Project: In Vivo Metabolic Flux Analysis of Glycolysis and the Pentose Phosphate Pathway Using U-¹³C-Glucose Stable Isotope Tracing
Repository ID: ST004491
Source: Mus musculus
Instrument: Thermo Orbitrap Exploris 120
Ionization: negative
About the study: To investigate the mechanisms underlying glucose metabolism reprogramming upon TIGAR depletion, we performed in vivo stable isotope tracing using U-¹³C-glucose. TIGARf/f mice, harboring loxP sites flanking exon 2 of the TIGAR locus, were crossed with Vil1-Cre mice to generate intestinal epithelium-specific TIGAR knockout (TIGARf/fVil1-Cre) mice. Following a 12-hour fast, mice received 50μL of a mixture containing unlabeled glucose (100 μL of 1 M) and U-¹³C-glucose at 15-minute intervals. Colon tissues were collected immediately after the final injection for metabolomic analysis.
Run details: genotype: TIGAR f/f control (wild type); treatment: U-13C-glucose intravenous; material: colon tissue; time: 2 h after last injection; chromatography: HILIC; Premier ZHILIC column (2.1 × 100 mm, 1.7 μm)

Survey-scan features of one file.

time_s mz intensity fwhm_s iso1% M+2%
251 692.072 2.1e6 6 - -
251 364.060 1.9e6 7 - -
251 985.008 1.9e6 6 - -
251 774.075 1.2e6 6 - -
251 127.001 1.0e6 6 - -
251 1043.552 6.2e5 6 - -
251 850.023 5.2e5 3 - -
251 124.002 3.9e5 5 - -
251 137.759 3.5e5 3 - -
251 821.003 1.7e6 7 40 -
251 881.050 1.4e6 4 - -
251 282.057 1.1e6 7 - -
251 280.979 5.0e5 5 - -
251 367.029 4.2e5 6 - -
251 82.003 3.0e5 4 - -
251 120.032 2.7e5 3 - -
251 554.040 7.3e5 5 - -
251 932.027 6.5e5 5 58 -
251 973.530 5.2e5 2 - -
251 606.757 4.0e5 5 - -
251 552.050 3.5e5 3 - -
252 1014.029 1.1e6 2 - -
252 485.003 9.3e5 5 - -
252 986.011 5.3e5 3 - -
252 645.989 9.7e5 7 24 -
252 727.992 8.0e5 7 - -
252 904.009 4.7e5 7 - -
252 480.001 4.6e5 5 - -
252 732.016 3.6e5 4 - -
252 73.029 3.5e5 2 - -
252 656.997 1.5e6 5 - -
252 563.986 1.4e6 8 - -
252 973.028 8.5e5 5 - -
252 74.025 8.5e5 7 - -
252 693.044 6.2e5 2 - -
252 492.990 4.6e5 5 - -
252 119.054 4.0e5 2 - -
252 693.076 3.0e5 3 - -
252 400.984 2.6e5 3 - -
252 650.013 3.8e5 4 - -
252 179.056 3.8e5 4 - -
252 568.009 3.7e5 3 - -
252 944.006 3.3e5 2 - -
252 320.997 3.1e5 4 - -
252 452.020 3.1e5 3 - -
252 591.025 2.9e5 3 - -
252 1026.010 2.8e5 2 - -
253 480.985 1.9e6 8 - -
253 574.994 8.8e5 6 - -
253 403.000 6.2e5 8 - -
253 644.991 5.6e5 7 - -
253 891.025 4.5e5 5 - -
253 345.015 4.1e5 5 - -
253 218.958 2.9e5 3 - -
253 903.006 1.8e6 6 - -
253 739.000 1.6e6 7 27 -
253 562.988 7.9e5 5 - -
253 611.041 7.2e5 7 - -
253 316.979 6.0e5 12 - -
253 410.987 5.5e5 4 - -
253 862.005 2.9e5 4 - -
253 726.994 4.6e5 7 - -
253 482.979 4.3e5 5 - -
253 775.047 3.0e5 2 - -
253 581.043 2.6e5 2 - -
254 108.012 1.5e6 1 - -
254 190.015 1.2e6 2 - -
254 305.014 4.4e5 2 - -
254 399.980 2.4e6 9 - -
254 317.977 2.1e6 10 - -
254 398.982 8.4e5 11 - -
254 318.974 4.0e5 3 - -
254 427.019 3.3e5 3 - -
254 99.007 3.3e5 2 - -
254 400.977 3.3e5 8 - -
255 181.029 1.6e6 2 - -
255 141.022 7.4e5 7 - -
255 191.019 3.3e5 1 - -
255 659.068 2.6e5 2 - -
255 928.043 8.4e5 2 28 -
255 1010.045 6.2e5 2 31 -
255 141.014 5.1e5 2 - -
255 528.999 2.6e5 3 - -
255 272.019 2.0e6 2 7 -
255 846.040 1.6e6 2 24 -
255 813.036 6.4e5 2 33 -
255 192.011 3.8e5 2 - -
255 495.062 2.6e5 2 - -
255 530.981 2.6e5 2 - -
255 112.052 1.7e6 2 - -
255 567.026 1.0e6 2 13 -
255 649.029 1.0e6 2 20 -
255 485.023 9.8e5 2 14 10
255 731.033 8.3e5 2 22 -
255 145.965 6.5e5 3 - -
255 895.041 4.0e5 1 - -
255 787.998 3.6e5 2 - -
255 616.025 3.2e5 2 - -
255 321.017 2.8e5 2 - -
255 977.042 2.7e5 1 - -
